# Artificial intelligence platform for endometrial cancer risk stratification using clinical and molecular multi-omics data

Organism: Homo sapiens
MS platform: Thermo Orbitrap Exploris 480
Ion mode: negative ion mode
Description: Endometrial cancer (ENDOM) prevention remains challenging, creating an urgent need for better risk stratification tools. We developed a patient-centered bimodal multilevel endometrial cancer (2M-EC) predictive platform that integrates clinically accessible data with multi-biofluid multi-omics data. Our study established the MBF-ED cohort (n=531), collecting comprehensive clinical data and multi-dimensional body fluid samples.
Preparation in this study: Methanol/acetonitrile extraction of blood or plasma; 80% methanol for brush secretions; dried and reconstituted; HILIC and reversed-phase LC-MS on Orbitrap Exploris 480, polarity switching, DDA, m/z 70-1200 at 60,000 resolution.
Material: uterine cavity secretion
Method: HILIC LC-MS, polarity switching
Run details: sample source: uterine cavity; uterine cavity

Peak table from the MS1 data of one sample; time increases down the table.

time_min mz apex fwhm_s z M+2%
3.43 113.036 3.2e5 34 - -
3.43 763.552 3.0e5 3 - -
3.44 180.034 2.4e6 6 - -
3.44 182.013 2.3e6 6 1 -
3.44 208.061 1.3e6 5 - -
3.44 463.237 1.3e6 5 1 -
3.44 121.029 1.2e6 36 - -
3.44 165.019 1.2e6 11 - -
3.44 128.035 1.1e6 17 - -
3.44 881.518 9.7e5 5 - -
3.44 557.321 8.1e5 24 - -
3.44 310.116 6.9e5 7 - -
3.44 294.050 6.7e5 15 - -
3.44 119.947 6.6e5 21 - -
3.44 246.051 4.7e5 5 - -
3.44 119.017 4.4e5 32 - -
3.44 261.128 4.2e5 5 - -
3.44 83.025 3.8e5 25 - -
3.44 928.590 3.2e5 3 - -
3.44 233.997 3.0e5 3 - -
3.44 78.959 2.8e5 12 - -
3.46 255.631 3.3e6 5 2 -
3.46 128.018 1.8e6 6 - -
3.46 735.521 1.7e6 5 1 41
3.46 554.303 1.3e6 12 1 -
3.46 556.373 1.2e6 5 1 -
3.46 534.251 1.0e6 5 - -
3.46 809.808 5.7e5 17 - -
3.46 546.393 5.5e5 6 - -
3.46 900.560 4.8e5 5 - -
3.46 341.245 4.5e5 10 - -
3.46 550.224 4.0e5 3 - -
3.46 289.140 2.9e5 4 - -
3.47 512.269 3.0e6 5 1 -
3.47 687.543 2.2e6 5 1 -
3.47 333.113 1.2e6 6 - -
3.47 582.237 5.6e5 5 - -
3.47 374.175 5.0e5 11 - -
3.47 791.797 4.5e5 46 - -
3.47 588.261 4.3e5 8 - -
3.47 488.314 4.1e5 3 - -
3.47 202.018 4.1e5 5 - -
3.47 466.321 4.0e5 4 - -
3.47 84.045 3.2e5 15 - -
3.47 143.071 3.1e5 12 - -
3.48 759.565 2.3e6 5 1 -
3.48 854.497 1.2e6 5 1 -
3.48 761.580 1.1e6 5 1 -
3.48 158.028 7.4e5 7 - -
3.48 445.197 3.8e5 7 - -
3.48 265.106 3.5e5 16 - -
3.48 427.292 3.1e5 10 - -
3.48 439.342 2.8e5 6 - -
3.49 354.203 2.7e6 7 1 -
3.49 112.988 1.8e6 43 - -
3.49 80.965 1.8e6 7 - -
3.49 95.025 1.7e6 39 - -
3.49 659.513 1.1e6 5 1 -
3.49 172.098 9.1e5 7 - -
3.49 106.041 8.0e5 25 - -
3.49 733.550 5.5e5 5 - -
3.49 709.505 3.6e5 3 - -
3.49 600.390 3.6e5 7 - -
3.49 390.180 3.0e5 4 - -
3.50 109.041 3.0e6 34 1 -
3.50 231.992 3.0e6 8 - -
3.50 158.061 1.3e6 22 - -
3.50 558.237 9.3e5 7 1 33
3.50 180.028 8.9e5 30 - -
3.50 328.224 8.2e5 8 - -
3.50 538.269 7.3e5 5 - -
3.50 166.994 6.9e5 46 - -
3.50 518.362 6.1e5 5 - -
3.50 657.497 4.2e5 3 - -
3.50 335.007 3.8e5 5 - -
3.51 492.346 1.2e6 7 - -
3.51 552.309 8.2e5 5 - -
3.51 328.162 5.5e5 6 - -
3.51 602.302 4.7e5 3 - -
3.51 151.113 4.5e5 9 - -
3.51 463.206 4.2e5 5 - -
3.51 608.393 4.1e5 3 - -
3.51 540.265 3.2e5 4 - -
3.52 369.155 1.4e6 8 1 -
3.52 297.051 7.3e5 7 - -
3.52 626.346 7.0e5 5 - -
3.52 277.048 6.9e5 9 - -
3.52 199.170 6.1e5 15 - -
3.52 164.072 6.1e5 8 - -
3.52 869.554 4.0e5 5 - -
3.52 126.996 2.6e5 5 - -
3.53 261.074 2.6e6 9 1 -
3.53 832.512 2.1e6 5 1 -
3.53 909.549 1.6e6 5 1 -
3.53 911.563 9.2e5 6 1 -
3.53 217.085 8.9e5 8 - -
3.53 87.045 8.1e5 26 - -
3.53 856.509 7.4e5 10 - -
3.53 247.072 7.0e5 7 - -
3.53 502.291 6.9e5 7 - -
